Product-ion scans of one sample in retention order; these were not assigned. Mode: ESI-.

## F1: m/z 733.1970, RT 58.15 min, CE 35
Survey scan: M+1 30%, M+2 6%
BIG PEAKS [over 50%]:
691.3118, 690.3171, 663.0646
MID-SIZE PEAKS [15 to 50%]:
712.6995, 587.0636, 674.7388, 647.1782, 599.3257, 717.2254, 471.2764, 532.1190, 329.3605, 571.1227, 648.6077
SMALL PEAKS [up to 15%]:
485.2964, 325.1739, 601.1261, 531.3464, 564.2801, 716.5955, 568.4655, 720.0445, 653.1393, 619.6568, 566.5426, 475.3038, 366.9736, 659.1949

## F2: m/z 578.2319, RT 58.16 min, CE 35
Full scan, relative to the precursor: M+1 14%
BIG PEAKS [over 50%]:
559.2768, 517.2080
MID-SIZE PEAKS [15 to 50%]:
560.3726, 174.9460, 518.2421, 459.3840, 337.2114
SMALL PEAKS [up to 15%]:
401.2283, 173.1155, 515.3592, 214.9333, 460.3997, 531.4664, 534.3329, 541.3098, 201.0156, 190.9893, 542.4490, 193.2132, 329.2609, 472.3103, 550.1409, 497.1799, 233.2220, 498.1754, 353.0458, 402.1556, 175.9002

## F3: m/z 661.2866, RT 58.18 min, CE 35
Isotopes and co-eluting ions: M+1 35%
BIG PEAKS [over 50%]:
629.3434
SMALL PEAKS [up to 15%]:
611.4135, 643.2779, 504.2926, 601.3013, 585.4340, 569.3730

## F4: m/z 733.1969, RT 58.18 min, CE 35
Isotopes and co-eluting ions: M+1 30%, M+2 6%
BIG PEAKS [over 50%]:
691.1813
MID-SIZE PEAKS [15 to 50%]:
647.2117, 699.2863, 717.4734, 639.3710, 560.3217, 673.3923, 406.2829
SMALL PEAKS [up to 15%]:
330.3758, 688.9512, 611.2529, 716.4933, 311.8280, 685.0812, 614.3323, 706.4899, 581.2829, 587.2462, 667.7718, 465.0175, 559.3257, 217.0498, 383.2369, 619.1663, 569.1071, 693.4921, 306.1548, 500.2507

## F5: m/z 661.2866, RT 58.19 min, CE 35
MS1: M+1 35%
BIG PEAKS [over 50%]:
629.3574, 630.3588
SMALL PEAKS [up to 15%]:
611.3688, 643.2828, 612.4435, 601.3593, 504.3027, 644.3040, 505.4039, 602.3772, 585.3599, 569.3533

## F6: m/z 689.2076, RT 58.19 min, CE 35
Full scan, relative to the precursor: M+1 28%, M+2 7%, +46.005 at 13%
BIG PEAKS [over 50%]:
587.2633, 588.2590
SMALL PEAKS [up to 15%]:
606.3001, 605.2476

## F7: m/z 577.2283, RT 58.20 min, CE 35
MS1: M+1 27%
BIG PEAKS [over 50%]:
559.3160, 560.2991
MID-SIZE PEAKS [15 to 50%]:
518.3168, 517.1448, 174.8494
SMALL PEAKS [up to 15%]:
471.5126, 515.3727, 402.2605, 193.0713, 401.1580, 459.4849, 337.0812, 172.9266, 190.9732, 214.8904, 457.4313, 541.4117, 494.6024, 532.4637, 497.2630, 277.0279, 176.1535, 232.9351, 338.3965, 227.0522, 458.7736, 442.1292, 304.9955

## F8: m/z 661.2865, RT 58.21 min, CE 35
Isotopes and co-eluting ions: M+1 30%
BIG PEAKS [over 50%]:
630.3478, 629.3710
SMALL PEAKS [up to 15%]:
612.4779, 643.3109, 644.2716, 611.3225, 602.4156, 601.3289, 504.2881, 505.3126, 586.3471, 570.3615, 585.3903, 569.3406

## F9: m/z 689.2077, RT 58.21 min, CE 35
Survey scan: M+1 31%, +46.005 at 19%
BIG PEAKS [over 50%]:
587.3035, 588.2083
SMALL PEAKS [up to 15%]:
606.3023, 605.2679

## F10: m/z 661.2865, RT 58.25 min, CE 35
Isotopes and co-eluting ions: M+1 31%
BIG PEAKS [over 50%]:
629.3956, 630.3306
SMALL PEAKS [up to 15%]:
611.3757, 643.2558, 504.2704, 601.3247, 612.3377, 644.3380, 602.3456, 505.3644, 585.4033, 569.3721

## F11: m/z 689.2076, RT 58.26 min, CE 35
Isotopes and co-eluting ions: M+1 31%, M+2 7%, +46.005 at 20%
BIG PEAKS [over 50%]:
588.2322, 587.2776
SMALL PEAKS [up to 15%]:
606.2742, 605.2667

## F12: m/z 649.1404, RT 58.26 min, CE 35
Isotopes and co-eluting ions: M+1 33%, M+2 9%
BIG PEAKS [over 50%]:
605.2652, 631.3885
MID-SIZE PEAKS [15 to 50%]:
511.3911, 616.4985, 490.7758, 546.3318, 619.4387, 510.2747, 630.5826
SMALL PEAKS [up to 15%]:
588.5004, 485.4784, 316.8305, 252.8772, 417.3876, 517.3112, 565.3414, 377.1281, 613.4477, 454.2606, 285.0521, 606.1700, 627.1826, 577.1373, 567.0552, 415.3464, 467.3892, 587.1719, 348.0262

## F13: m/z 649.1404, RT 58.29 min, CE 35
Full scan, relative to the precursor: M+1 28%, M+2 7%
BIG PEAKS [over 50%]:
605.2964
MID-SIZE PEAKS [15 to 50%]:
630.5385, 631.4139, 617.4820, 546.2006
SMALL PEAKS [up to 15%]:
495.1236, 511.3113, 498.5189, 565.0881, 589.3321, 382.1892, 547.2084, 473.0916, 639.5474, 587.1971, 400.3983, 496.3735, 219.2730, 253.9577, 386.2791, 272.2693, 499.4127, 519.0836, 326.2473, 520.5340, 613.5136, 368.1008, 509.2906

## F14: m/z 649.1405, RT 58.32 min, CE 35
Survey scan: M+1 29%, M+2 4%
BIG PEAKS [over 50%]:
605.2077
MID-SIZE PEAKS [15 to 50%]:
630.3874, 617.4105, 511.3641, 631.4586, 612.3970
SMALL PEAKS [up to 15%]:
603.1487, 546.9749, 606.3399, 613.4851, 417.2885, 397.2172, 500.2092, 480.3487, 563.1205, 611.1345, 255.2735, 440.3235, 549.5467, 574.4305, 498.3563, 563.7752, 473.2979, 575.8448, 418.4786, 456.9402, 315.2690, 529.4221

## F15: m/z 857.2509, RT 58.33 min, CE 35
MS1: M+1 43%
BIG PEAKS [over 50%]:
813.4378
MID-SIZE PEAKS [15 to 50%]:
812.5359
SMALL PEAKS [up to 15%]:
587.3241, 545.3862, 838.1666

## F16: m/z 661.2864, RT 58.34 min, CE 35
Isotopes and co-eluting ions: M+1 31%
BIG PEAKS [over 50%]:
631.3635
MID-SIZE PEAKS [15 to 50%]:
630.6003
SMALL PEAKS [up to 15%]:
613.4290, 645.4134, 603.3367, 506.2037, 505.2836, 644.7176, 587.4385, 629.5685, 612.2969, 571.3583

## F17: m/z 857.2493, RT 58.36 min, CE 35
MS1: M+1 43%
BIG PEAKS [over 50%]:
813.3518
SMALL PEAKS [up to 15%]:
812.2126, 762.4213, 587.1544

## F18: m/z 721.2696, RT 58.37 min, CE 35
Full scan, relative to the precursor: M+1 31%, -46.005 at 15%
BIG PEAKS [over 50%]:
577.4193
MID-SIZE PEAKS [15 to 50%]:
619.3063
SMALL PEAKS [up to 15%]:
659.3674, 677.4225

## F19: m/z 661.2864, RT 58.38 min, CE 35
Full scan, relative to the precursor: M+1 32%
BIG PEAKS [over 50%]:
631.3323
MID-SIZE PEAKS [15 to 50%]:
630.2350
SMALL PEAKS [up to 15%]:
613.3563, 645.3785, 603.3954, 644.5934, 506.3652, 571.3498, 505.3323, 602.3406

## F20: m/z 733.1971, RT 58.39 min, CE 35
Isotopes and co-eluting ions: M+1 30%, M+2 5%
BIG PEAKS [over 50%]:
689.2901
SMALL PEAKS [up to 15%]:
644.6329, 714.3547, 686.4481, 715.3619, 700.4731, 587.3051, 723.5530, 545.3632, 605.2938, 563.7419, 656.7078, 656.0175

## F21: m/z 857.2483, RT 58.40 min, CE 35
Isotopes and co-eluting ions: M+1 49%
BIG PEAKS [over 50%]:
813.2939
MID-SIZE PEAKS [15 to 50%]:
812.3326
SMALL PEAKS [up to 15%]:
838.6505, 587.4124

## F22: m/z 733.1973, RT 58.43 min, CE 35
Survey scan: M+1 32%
BIG PEAKS [over 50%]:
689.3334
SMALL PEAKS [up to 15%]:
688.6508, 686.9010, 643.2562, 715.2122, 327.0627, 631.0953, 627.5538, 645.7227, 657.2885, 701.0606, 703.3553, 571.2016, 702.2798, 426.3658, 576.4445, 544.2739, 601.3618

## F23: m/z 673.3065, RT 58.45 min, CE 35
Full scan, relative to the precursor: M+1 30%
BIG PEAKS [over 50%]:
573.3318
SMALL PEAKS [up to 15%]:
510.4886, 629.2773, 655.3550, 641.3637, 599.3051, 401.1344

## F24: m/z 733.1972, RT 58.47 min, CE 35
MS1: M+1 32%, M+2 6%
BIG PEAKS [over 50%]:
689.1646
SMALL PEAKS [up to 15%]:
715.3604, 480.2947, 545.2628, 563.1727, 700.4435, 671.2049, 701.8985, 647.2136, 673.7435, 687.2643, 481.3472, 450.4180, 686.5294, 713.8770, 435.4356, 281.1042, 723.9236, 645.8806, 603.0092, 457.2003, 637.3099, 587.2951, 451.5345, 557.3312, 595.4790

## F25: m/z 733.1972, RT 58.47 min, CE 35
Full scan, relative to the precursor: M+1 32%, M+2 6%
BIG PEAKS [over 50%]:
690.3527
MID-SIZE PEAKS [15 to 50%]:
648.2334, 671.2914, 716.1336, 593.4870, 631.9066, 638.3110, 688.2220, 589.3964, 657.3905, 715.4756, 612.9943
SMALL PEAKS [up to 15%]:
672.4681, 646.8396, 658.3220, 585.3680, 571.3063, 686.0412, 706.3824, 691.2662, 703.7206, 564.2176, 702.1096, 701.2352, 587.5472, 711.5481, 576.9574, 515.6891

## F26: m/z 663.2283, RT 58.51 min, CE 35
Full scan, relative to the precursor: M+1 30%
BIG PEAKS [over 50%]:
630.3387
MID-SIZE PEAKS [15 to 50%]:
631.3794, 619.3528
SMALL PEAKS [up to 15%]:
612.1368, 644.2565, 645.3663, 613.2352, 629.6589, 602.2817, 504.4936, 571.2996, 272.2702, 505.3391, 570.4235, 627.2817, 567.5475, 273.2381, 587.4986, 603.4026

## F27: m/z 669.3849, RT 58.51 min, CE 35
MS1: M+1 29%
BIG PEAKS [over 50%]:
507.4501
SMALL PEAKS [up to 15%]:
461.4254, 506.5424, 489.3546, 651.4512, 505.3799, 609.1323, 525.1122, 327.2106

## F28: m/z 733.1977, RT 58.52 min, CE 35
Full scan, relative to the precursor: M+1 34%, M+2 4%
BIG PEAKS [over 50%]:
690.3015
MID-SIZE PEAKS [15 to 50%]:
711.8428, 716.5181, 702.1494, 674.0586
SMALL PEAKS [up to 15%]:
687.9673, 689.6265, 557.4193, 715.3967, 633.6678, 343.3205, 511.5004, 564.5059, 627.8506, 491.6979, 575.6251, 614.2470, 652.9738, 648.3654, 601.2220, 554.4759, 656.4511, 319.9651, 404.6689, 545.0092, 510.4591, 668.4019, 616.3930

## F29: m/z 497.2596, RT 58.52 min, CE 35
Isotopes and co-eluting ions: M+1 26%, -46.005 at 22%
BIG PEAKS [over 50%]:
451.4244
SMALL PEAKS [up to 15%]:
450.8171

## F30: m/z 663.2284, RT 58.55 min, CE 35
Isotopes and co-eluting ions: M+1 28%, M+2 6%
BIG PEAKS [over 50%]:
630.2969
MID-SIZE PEAKS [15 to 50%]:
631.3899, 619.3506
SMALL PEAKS [up to 15%]:
644.2662, 612.4796, 602.1617, 504.3170, 613.3846, 611.8727, 645.4646, 587.5439, 272.2253, 643.5152, 505.2615, 586.3115, 448.5294, 627.2451, 546.2991

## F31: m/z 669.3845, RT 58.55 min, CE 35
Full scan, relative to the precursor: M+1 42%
BIG PEAKS [over 50%]:
507.3965
SMALL PEAKS [up to 15%]:
461.4670, 651.4982, 609.1677, 525.1771, 505.4541, 489.4298

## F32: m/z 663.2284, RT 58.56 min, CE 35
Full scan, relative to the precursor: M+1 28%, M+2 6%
BIG PEAKS [over 50%]:
620.3704
MID-SIZE PEAKS [15 to 50%]:
520.1101
SMALL PEAKS [up to 15%]:
630.9526, 631.6189, 632.4550, 618.2327, 613.3805, 413.3538, 427.3328, 602.3695, 588.2225, 643.4810, 519.4623, 374.0728, 604.5441, 654.0452, 645.5209, 646.5295, 506.5007, 614.2351, 601.4872, 487.5266

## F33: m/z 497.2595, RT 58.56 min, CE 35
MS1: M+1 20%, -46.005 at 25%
BIG PEAKS [over 50%]:
451.3038
SMALL PEAKS [up to 15%]:
453.0213

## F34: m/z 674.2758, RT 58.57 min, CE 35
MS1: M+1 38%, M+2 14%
BIG PEAKS [over 50%]:
573.3657, 272.0571, 574.4167
MID-SIZE PEAKS [15 to 50%]:
401.2272
SMALL PEAKS [up to 15%]:
254.0361, 306.0592, 642.3576, 337.2757, 656.4009, 588.1726, 623.5551, 630.0379

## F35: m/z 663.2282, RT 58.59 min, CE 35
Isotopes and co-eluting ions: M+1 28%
BIG PEAKS [over 50%]:
619.3829, 630.3355
MID-SIZE PEAKS [15 to 50%]:
631.2758
SMALL PEAKS [up to 15%]:
645.3396, 586.2145, 505.2925, 612.3245, 629.3732, 272.2769, 602.4166, 643.4515, 601.4567, 613.3090, 603.5097, 587.5513, 644.5872, 546.6656, 570.3992, 571.2293, 485.0084

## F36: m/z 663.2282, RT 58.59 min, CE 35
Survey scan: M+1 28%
BIG PEAKS [over 50%]:
620.3413
MID-SIZE PEAKS [15 to 50%]:
520.0502, 632.3942
SMALL PEAKS [up to 15%]:
631.6577, 507.2797, 617.4001, 619.4008, 547.2255, 427.0176, 644.8818, 614.5660, 577.7953, 576.2407, 451.2824, 603.2529, 337.2464, 428.4578, 607.1334, 486.1547, 548.1097, 633.7407, 605.4231, 439.5128, 479.2333, 299.1365, 587.2852, 505.4306, 645.6131

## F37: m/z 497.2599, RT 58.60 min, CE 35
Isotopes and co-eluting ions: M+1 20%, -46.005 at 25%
BIG PEAKS [over 50%]:
451.3161
SMALL PEAKS [up to 15%]:
453.2067

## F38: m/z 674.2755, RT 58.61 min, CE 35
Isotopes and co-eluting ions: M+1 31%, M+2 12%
BIG PEAKS [over 50%]:
272.1553, 573.3947
MID-SIZE PEAKS [15 to 50%]:
574.4446, 401.3031, 254.1048
SMALL PEAKS [up to 15%]:
655.9668, 306.1044, 511.5029, 641.1408, 210.0950, 642.2785, 545.3509, 598.2939, 597.6708, 336.9547, 259.0696, 605.1899, 495.6002

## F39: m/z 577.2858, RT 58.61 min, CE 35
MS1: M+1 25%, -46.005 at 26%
BIG PEAKS [over 50%]:
531.3990
MID-SIZE PEAKS [15 to 50%]:
269.1790
SMALL PEAKS [up to 15%]:
459.0872, 456.2825, 559.3124, 382.1877, 239.0891, 493.2966, 498.6996, 555.6411, 491.3480, 337.1536, 533.5034, 188.9908, 535.1437, 478.4700, 532.7629, 283.1261, 543.3339, 211.1960, 473.3443

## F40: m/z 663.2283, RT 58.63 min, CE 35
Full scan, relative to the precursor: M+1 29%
BIG PEAKS [over 50%]:
620.4659, 520.1047
MID-SIZE PEAKS [15 to 50%]:
632.4479, 631.4484
SMALL PEAKS [up to 15%]:
646.3914, 571.4695, 601.2496, 619.8339, 522.4531, 397.2298, 645.3900, 564.6230, 531.9592, 577.9754, 588.4628, 604.2178, 316.1818, 643.0464, 548.2780, 591.5978, 396.1656, 523.4537, 649.1651, 487.6675, 314.1345, 546.2631, 486.2802, 614.5315

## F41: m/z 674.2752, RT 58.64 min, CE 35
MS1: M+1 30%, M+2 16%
BIG PEAKS [over 50%]:
272.0942, 573.3307
MID-SIZE PEAKS [15 to 50%]:
401.2086, 574.3369, 306.1711, 254.0882
SMALL PEAKS [up to 15%]:
642.3420, 656.3610, 598.5187, 652.3940, 545.3951, 587.9474, 259.1986, 209.9727, 629.6581, 600.3185, 512.5683, 630.3880, 304.1262

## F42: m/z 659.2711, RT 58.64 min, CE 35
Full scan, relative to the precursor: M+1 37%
BIG PEAKS [over 50%]:
627.2884
MID-SIZE PEAKS [15 to 50%]:
583.3434
SMALL PEAKS [up to 15%]:
639.3036, 541.2061

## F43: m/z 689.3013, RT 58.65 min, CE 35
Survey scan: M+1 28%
BIG PEAKS [over 50%]:
587.2647
MID-SIZE PEAKS [15 to 50%]:
647.3159, 469.2292, 671.4451
SMALL PEAKS [up to 15%]:
605.3239, 645.3021, 657.3961, 629.3564, 545.1518, 451.3223

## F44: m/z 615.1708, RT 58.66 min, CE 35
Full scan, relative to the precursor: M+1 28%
BIG PEAKS [over 50%]:
471.1672
MID-SIZE PEAKS [15 to 50%]:
469.1885, 513.1473, 427.2047
SMALL PEAKS [up to 15%]:
307.1696, 553.2784, 325.1572, 451.1097, 349.1585, 509.2291, 229.1271, 389.2429

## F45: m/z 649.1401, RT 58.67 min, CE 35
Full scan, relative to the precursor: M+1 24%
BIG PEAKS [over 50%]:
605.3685
MID-SIZE PEAKS [15 to 50%]:
604.6716, 613.1682, 546.1758, 617.5381, 631.3544, 611.0315, 588.0583, 630.1296, 603.3896, 573.3513
SMALL PEAKS [up to 15%]:
567.3746, 465.4972, 586.3340, 533.0701, 547.4315, 435.6673, 575.7518, 313.3585, 628.2136, 224.7839, 587.0493, 562.9057, 621.4095, 297.2081, 355.1469, 553.3876, 599.2324

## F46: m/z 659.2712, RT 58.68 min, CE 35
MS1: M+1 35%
BIG PEAKS [over 50%]:
627.3113
MID-SIZE PEAKS [15 to 50%]:
583.3524
SMALL PEAKS [up to 15%]:
639.3622, 541.3865

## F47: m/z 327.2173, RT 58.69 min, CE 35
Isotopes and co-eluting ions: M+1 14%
BIG PEAKS [over 50%]:
171.0646, 291.2466
MID-SIZE PEAKS [15 to 50%]:
229.1231, 309.2629, 201.1948
SMALL PEAKS [up to 15%]:
211.1354, 239.1535, 221.1637, 209.1067, 273.2106, 247.1775, 155.1242, 165.1033, 193.1899, 307.2027, 227.2403, 283.1894, 200.1466, 289.2038, 213.0807

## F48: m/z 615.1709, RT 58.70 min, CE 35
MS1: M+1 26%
BIG PEAKS [over 50%]:
471.1644
MID-SIZE PEAKS [15 to 50%]:
469.1974, 427.2845, 513.2798
SMALL PEAKS [up to 15%]:
307.1413, 553.2510, 325.1267, 451.3030, 349.2250, 389.2444, 509.2731

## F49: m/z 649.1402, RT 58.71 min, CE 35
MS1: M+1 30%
BIG PEAKS [over 50%]:
605.2530
MID-SIZE PEAKS [15 to 50%]:
631.3083, 632.4511
SMALL PEAKS [up to 15%]:
546.2584, 617.4090, 630.5549, 563.4035, 615.5654, 551.3763, 589.4158, 485.0460, 491.5344, 586.0864, 605.8532, 559.0099, 533.3177, 415.1595, 498.5220, 620.5862, 639.7245, 271.1620, 442.4708, 457.2733, 587.5604, 314.2210, 619.1044, 282.3104, 447.5267

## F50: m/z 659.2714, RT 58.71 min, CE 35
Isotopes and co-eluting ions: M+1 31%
BIG PEAKS [over 50%]:
627.2866
MID-SIZE PEAKS [15 to 50%]:
583.3380
SMALL PEAKS [up to 15%]:
639.2754, 615.2773, 541.3422

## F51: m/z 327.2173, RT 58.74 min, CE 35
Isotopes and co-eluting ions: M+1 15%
BIG PEAKS [over 50%]:
171.1259
MID-SIZE PEAKS [15 to 50%]:
291.2708, 229.1287, 309.3363, 201.1719
SMALL PEAKS [up to 15%]:
239.1977, 211.1915, 221.1683, 273.1312, 209.1090, 137.0939, 307.0903, 247.1988, 213.1135, 165.0257

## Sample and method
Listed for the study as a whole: Petroselinum crispum, blank sample
Instrument: LTQ-FT (Thermo Fisher Scientific)
Sample: cultivar: Paramount; treatment: cultivation shelf grown; tissue: shoot; organism: Petroselinum crispum
Project: LC-MS analysis of parsley
